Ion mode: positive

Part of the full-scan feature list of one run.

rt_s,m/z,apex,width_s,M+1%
1015,677.658,4.3e1,5,-
1015,528.540,3.2e1,3,-
1015,721.586,3.2e1,6,-
1015,733.731,2.2e1,4,-
1015,772.759,2.0e1,5,-
1015,748.765,1.9e1,5,-
1015,464.429,1.8e1,6,-
1015,593.570,7.2e1,5,-
1015,661.633,4.9e1,5,-
1015,341.267,2.2e1,5,-
1015,740.704,2.0e1,5,-
1015,452.415,1.7e1,4,-
1015,838.814,1.6e1,5,-
1015,747.719,1.4e1,5,-
1016,524.518,7.4e1,5,-
1016,666.678,6.8e1,4,-
1016,597.612,6.0e1,4,-
1016,560.505,5.8e1,2,-
1016,539.538,4.6e1,6,-
1016,687.636,3.7e1,7,-
1016,535.499,3.6e1,4,-
1016,673.628,3.5e1,8,-
1016,304.975,2.0e1,8,-
1016,531.462,1.9e1,5,-
1016,635.630,6.2e1,11,-
1016,546.492,5.4e1,5,-
1016,656.608,5.3e1,5,-
1016,586.524,4.8e1,8,-
1016,498.503,4.1e1,6,-
1016,541.558,3.2e1,8,-
1016,511.506,3.1e1,3,-
1016,519.455,2.8e1,6,-
1016,504.448,2.4e1,4,-
1016,507.470,2.3e1,4,-
1016,527.540,2.1e1,4,-
1016,136.023,2.0e1,3,-
1016,359.243,1.7e1,5,-
1017,660.648,6.8e1,3,-
1017,575.525,5.3e1,4,-
1017,520.482,4.9e1,7,-
1017,584.604,4.4e1,4,-
1017,712.675,3.3e1,4,-
1017,634.887,3.0e1,3,-
1017,557.469,2.4e1,6,-
1017,724.681,2.2e1,6,-
1017,486.496,1.9e1,3,-
1017,603.565,5.6e1,5,-
1017,633.618,5.3e1,6,-
1017,506.467,3.8e1,6,-
1017,484.488,3.7e1,7,-
1017,391.287,3.4e1,8,-
1017,147.936,1.9e1,10,-
1017,528.438,1.5e1,5,-
1018,469.924,3.4e1,5,-
1018,545.475,3.4e1,7,-
1018,521.482,3.3e1,6,-
1018,528.547,3.1e1,5,-
1018,457.322,1.6e1,5,-
1018,102.085,1.5e1,2,-
1018,658.621,7.3e1,19,-
1018,619.599,6.8e1,3,-
1018,569.582,4.7e1,3,-
1018,496.492,3.5e1,4,-
1018,626.540,3.1e1,4,-
1018,720.734,2.3e1,5,-
1019,638.639,6.2e1,4,-
1019,553.541,5.9e1,3,-
1019,549.506,5.1e1,20,-
1019,583.586,4.0e1,4,-
1019,527.528,3.2e1,4,-
1019,696.634,3.1e1,5,-
1019,483.476,2.0e1,3,-
1019,583.601,5.0e1,5,-
1019,490.439,1.8e1,2,-
1020,698.663,5.5e1,11,-
1020,355.277,1.7e1,3,-
1020,628.580,6.1e1,4,-
1020,284.189,5.0e1,4,-
1020,303.302,4.6e1,4,-
1020,665.675,3.8e1,6,-
1020,668.595,3.7e1,5,-
1020,575.407,2.2e1,4,-
1021,407.328,3.0e1,9,-
1021,211.170,2.9e1,3,-
1021,149.931,1.7e1,6,-
1021,585.508,3.5e1,5,-
1021,573.525,3.2e1,3,-
1021,136.024,1.7e1,6,-
1022,623.628,5.2e1,4,-
1022,631.583,4.8e1,5,-
1022,514.523,3.4e1,2,-
1022,429.316,1.9e1,5,-
1022,575.539,4.4e1,5,-
1022,599.521,4.1e1,4,-
1022,671.626,3.6e1,4,-
1022,492.458,3.3e1,7,-
1022,838.828,2.8e1,4,-
1022,722.620,2.3e1,3,-
1022,136.019,2.0e1,6,-
1022,667.564,1.4e1,4,-
1023,651.648,7.2e1,11,-
1023,678.691,7.2e1,4,-
1023,539.526,5.2e1,3,-
1023,698.648,3.9e1,4,-
1023,570.491,3.5e1,3,-
1023,469.918,3.4e1,6,-
1023,462.849,2.0e1,9,-
1023,102.080,2.0e1,5,-
1023,686.656,6.9e1,3,-
1023,694.714,4.4e1,7,-
1023,525.511,4.4e1,6,-
1023,547.497,4.3e1,9,-
1023,507.470,2.8e1,7,-
1023,639.542,2.4e1,3,-
1023,471.329,1.9e1,6,-
1023,959.562,1.5e1,4,-
1023,527.431,1.5e1,7,-
1024,601.550,5.7e1,8,-
1024,558.500,5.3e1,8,-
1024,712.665,3.9e1,6,-
1024,537.903,3.0e1,5,-
1024,725.668,2.4e1,6,-
1024,727.707,2.2e1,3,-
1024,628.571,7.3e1,5,-
1024,551.533,7.0e1,5,-
1024,700.671,6.1e1,7,-
1024,586.533,6.0e1,8,-
1024,770.828,4.1e1,8,-
1024,685.636,3.7e1,6,-
1024,468.456,2.7e1,8,-
1024,766.712,2.6e1,4,-
1024,752.713,2.0e1,4,-
1025,649.639,6.5e1,4,-
1025,670.617,6.1e1,7,-
1025,496.485,5.8e1,25,-
1025,716.707,5.8e1,7,-
1025,675.648,5.6e1,5,-
1025,744.736,3.5e1,6,-
1025,486.505,3.4e1,6,-
1025,733.743,3.0e1,6,-
1025,495.470,2.5e1,6,-
1025,170.097,1.8e1,11,-
1025,603.555,7.3e1,6,-
1025,528.540,4.0e1,9,-
1025,355.291,3.7e1,6,-
1025,655.596,3.6e1,4,-
1025,571.486,3.2e1,5,-
1025,750.792,2.7e1,4,-
1025,516.451,2.6e1,4,-
1025,444.342,2.2e1,5,-
1026,566.888,6.9e1,9,-
1026,673.635,5.4e1,11,-
1026,718.713,5.1e1,15,-
1026,561.510,5.1e1,13,-
1026,525.521,4.7e1,5,-
1026,705.700,3.2e1,4,-
1026,480.458,3.1e1,6,-
1026,717.688,2.9e1,4,-
1026,466.433,2.8e1,5,-
1026,186.149,2.7e1,7,-
1026,501.395,2.6e1,8,-
1026,517.451,2.5e1,4,-
1026,870.769,2.4e1,9,-
1026,938.765,2.4e1,5,-
1026,623.617,7.1e1,5,-
1026,508.486,6.5e1,10,-
1026,629.579,5.4e1,8,-
1026,498.498,5.1e1,11,-
1026,613.540,4.1e1,5,-
1026,687.663,3.7e1,3,-
1026,472.487,2.1e1,5,-
1026,102.129,1.7e1,6,-
1027,635.617,7.7e1,4,-
1027,614.566,7.5e1,4,-
1027,589.545,6.7e1,26,-
1027,551.525,6.4e1,2,-
1027,597.604,6.0e1,4,-
1027,558.507,5.5e1,6,-
1027,599.530,5.0e1,6,-
1027,559.496,4.8e1,6,-
1027,730.704,4.5e1,6,-
1027,505.445,2.8e1,5,-
1027,341.267,2.4e1,4,-
1027,452.405,2.1e1,2,-
1027,313.235,2.0e1,6,-
1027,520.480,6.4e1,16,-
1027,549.510,6.2e1,12,-
1027,572.517,5.8e1,4,-
1027,587.524,5.3e1,11,-
1027,518.465,4.7e1,21,-
1027,494.469,4.5e1,11,-
1027,470.470,3.0e1,10,-
1027,481.454,2.2e1,3,-
1027,673.904,2.2e1,3,-
1027,368.395,2.1e1,2,-
1028,512.514,7.7e1,4,-
1028,633.606,7.5e1,14,-
1028,629.568,6.4e1,4,-
1028,612.629,6.2e1,4,-
1028,523.498,5.1e1,23,-
1028,702.862,4.7e1,16,-
1028,573.507,4.5e1,6,-
1028,146.984,4.5e1,14,-
1028,584.604,4.2e1,9,-
1028,584.508,4.0e1,7,-
1028,740.689,3.0e1,10,-
1028,742.706,2.9e1,6,-
1028,500.522,2.8e1,5,-
1028,326.874,2.8e1,3,-
1028,556.478,2.5e1,7,-
1028,454.453,2.1e1,5,-
1028,479.431,1.9e1,5,-
1028,945.821,1.4e1,4,-
1028,615.549,5.9e1,8,-
1028,532.479,5.7e1,5,-
1028,506.472,5.0e1,7,-
1028,691.670,4.5e1,3,-
1028,533.477,3.8e1,5,-
1028,357.257,2.3e1,6,-
1029,702.686,7.1e1,6,-
1029,583.596,5.7e1,10,-
1029,702.876,4.3e1,7,-
1029,598.624,4.2e1,7,-
1029,477.417,2.2e1,7,-
1029,585.627,2.0e1,5,-
1029,456.451,1.9e1,4,-
1029,565.545,7.7e1,4,-
1029,535.493,5.2e1,11,-
1029,720.727,4.7e1,3,-
1029,480.448,4.3e1,13,-
1029,401.934,3.2e1,5,-
1029,530.843,3.0e1,10,-
1030,692.696,7.0e1,3,-
1030,704.686,7.0e1,7,-
1030,498.896,6.2e1,5,-
1030,645.597,6.2e1,8,-
1030,906.843,2.1e1,4,-
1030,575.536,5.9e1,7,-
1030,778.537,4.3e1,6,-
1030,571.494,3.9e1,3,-
1030,701.676,3.8e1,13,-
1030,484.488,3.7e1,7,-
1030,599.522,3.6e1,4,-
1030,685.644,3.2e1,5,-
1030,557.471,2.6e1,5,-
1031,753.422,7.7e1,5,-
1031,721.578,6.3e1,4,-
1031,531.391,6.3e1,6,-
1031,649.642,6.2e1,10,-
1031,561.513,6.0e1,3,-
1031,469.927,4.8e1,7,-
1031,657.605,4.4e1,4,-
1031,641.564,3.4e1,5,-
1031,326.883,3.1e1,5,-
1031,526.418,2.1e1,3,-
1031,736.764,2.0e1,4,-
1031,703.406,1.9e1,4,-
1031,1075.737,1.6e1,4,-
1031,597.608,7.5e1,12,-
1031,567.558,7.5e1,4,-
1031,1347.870,6.7e1,4,-
1031,689.667,5.6e1,9,-
1031,659.621,5.0e1,4,-
1031,734.782,4.8e1,6,-
1031,731.481,4.7e1,4,-
1031,527.542,4.2e1,7,-
1031,774.560,2.1e1,6,-
1032,777.535,7.2e1,6,-
1032,617.577,7.2e1,4,-
1032,1347.888,6.4e1,5,109
1032,700.665,5.4e1,4,-
1032,598.609,5.3e1,6,-
1032,732.726,4.6e1,8,-
1032,129.991,4.2e1,7,-
1032,492.451,3.9e1,17,-
1032,569.475,2.0e1,5,-
1032,313.235,1.9e1,4,-
1032,182.191,1.5e1,5,-
1032,747.519,6.3e1,5,-
1032,561.507,4.9e1,6,-
1032,687.651,4.6e1,4,-
1032,1083.768,4.3e1,7,88
1032,754.428,3.4e1,4,-
1032,514.529,3.2e1,4,-
1033,506.464,5.3e1,4,-
1033,707.708,3.7e1,3,-
1033,542.460,2.4e1,5,-
1033,485.366,1.7e1,5,-
1034,691.678,4.7e1,4,-
1034,462.862,1.7e1,5,-
1034,688.668,7.6e1,6,-
1034,634.874,7.0e1,14,-
1034,520.485,6.9e1,4,-
1034,600.553,6.8e1,23,-
1034,539.532,6.0e1,15,-
1034,716.688,5.7e1,4,-
1034,573.503,5.1e1,6,-
1034,518.470,4.6e1,9,-
1034,541.541,4.3e1,4,-
1034,726.672,3.8e1,14,-
1034,673.895,3.1e1,4,-
1034,197.978,1.7e1,5,-
1035,498.906,6.8e1,25,-
1035,512.512,6.6e1,7,-
1035,572.516,5.9e1,11,-
1035,615.558,5.4e1,3,-
1035,570.588,5.3e1,12,-
1035,543.449,3.5e1,3,-
1035,488.359,3.4e1,6,-
1035,517.440,2.6e1,8,-
1035,938.756,2.3e1,4,-
1035,603.554,7.7e1,5,-
1035,581.571,7.4e1,4,-
1035,670.614,7.1e1,5,-
1035,613.536,4.7e1,4,-
1035,480.444,3.4e1,7,-
1035,519.468,3.0e1,11,-
1035,619.438,2.7e1,8,-
1035,102.095,2.4e1,5,-
1035,479.435,1.8e1,6,-
1036,680.681,6.6e1,6,-
1036,645.614,6.4e1,4,-
1036,413.272,6.2e1,5,-
1036,661.641,6.0e1,13,-
1036,684.647,5.9e1,8,-
1036,601.533,5.3e1,4,-
1036,326.879,2.5e1,3,-
1036,686.208,2.1e1,4,-
1036,499.509,2.0e1,7,-
1036,614.561,7.3e1,8,-
1036,692.705,7.3e1,9,-
1036,487.356,7.2e1,9,-
1036,338.344,5.9e1,3,-
1036,721.573,5.2e1,4,-
1036,705.699,4.2e1,5,-
1036,517.454,2.6e1,6,-
1036,742.713,2.5e1,4,-
1036,472.482,2.1e1,4,-
1036,170.095,1.6e1,3,-
1036,171.149,1.5e1,3,-
1037,651.664,5.5e1,3,-
1037,643.590,4.8e1,6,-
1037,625.635,4.7e1,6,-
1037,684.197,4.3e1,4,-
1037,698.212,3.9e1,6,-
1037,570.453,3.4e1,5,-
1037,504.450,3.2e1,8,-
1037,742.728,3.2e1,6,-
1037,462.851,3.1e1,7,-
1037,699.207,2.5e1,5,-
1037,468.455,2.5e1,6,-
1037,487.367,7.6e1,7,-
1037,589.542,7.0e1,24,-
1037,631.586,6.9e1,13,-
1037,627.544,6.1e1,3,-
1037,393.301,3.4e1,7,-
1037,715.683,3.3e1,3,-
1037,514.538,3.2e1,4,-
1037,495.465,3.1e1,8,-
1037,478.433,2.9e1,4,-
1037,738.692,2.8e1,4,-
1037,490.441,2.2e1,4,-
1037,400.315,2.1e1,7,-
1037,472.475,2.0e1,7,-
1038,642.586,7.0e1,11,-
1038,482.454,4.5e1,3,-
1038,441.302,4.4e1,6,-
1038,543.473,2.4e1,5,-
1038,341.265,2.1e1,4,-
1038,429.319,1.8e1,4,-
1038,577.546,7.7e1,9,-
1038,611.622,6.7e1,3,-
1038,600.545,6.3e1,7,-
1038,625.534,3.0e1,5,-
1038,149.932,2.4e1,3,-
1039,647.614,6.3e1,7,-
1039,615.568,5.9e1,3,-
1039,684.639,5.5e1,12,-
1039,682.626,5.0e1,9,-
1039,355.279,5.0e1,5,-
1039,677.677,4.9e1,6,-
1039,671.614,4.2e1,11,-
1039,509.484,3.8e1,16,-
1039,507.472,3.1e1,3,-
1039,486.501,2.8e1,9,-
1039,695.732,2.3e1,3,-
1039,147.931,2.1e1,10,-
1039,877.834,1.8e1,5,-
1039,357.260,1.6e1,3,-
1039,512.522,7.6e1,6,-
1039,698.661,6.0e1,10,-
1039,708.731,5.1e1,12,-
1039,406.334,5.1e1,12,-
1039,547.500,4.4e1,10,-
1039,838.825,3.9e1,4,-
1039,477.425,2.0e1,4,-
1040,645.601,6.5e1,4,-
1040,546.493,6.1e1,11,-
1040,716.685,5.9e1,5,-
1040,673.632,5.5e1,6,-
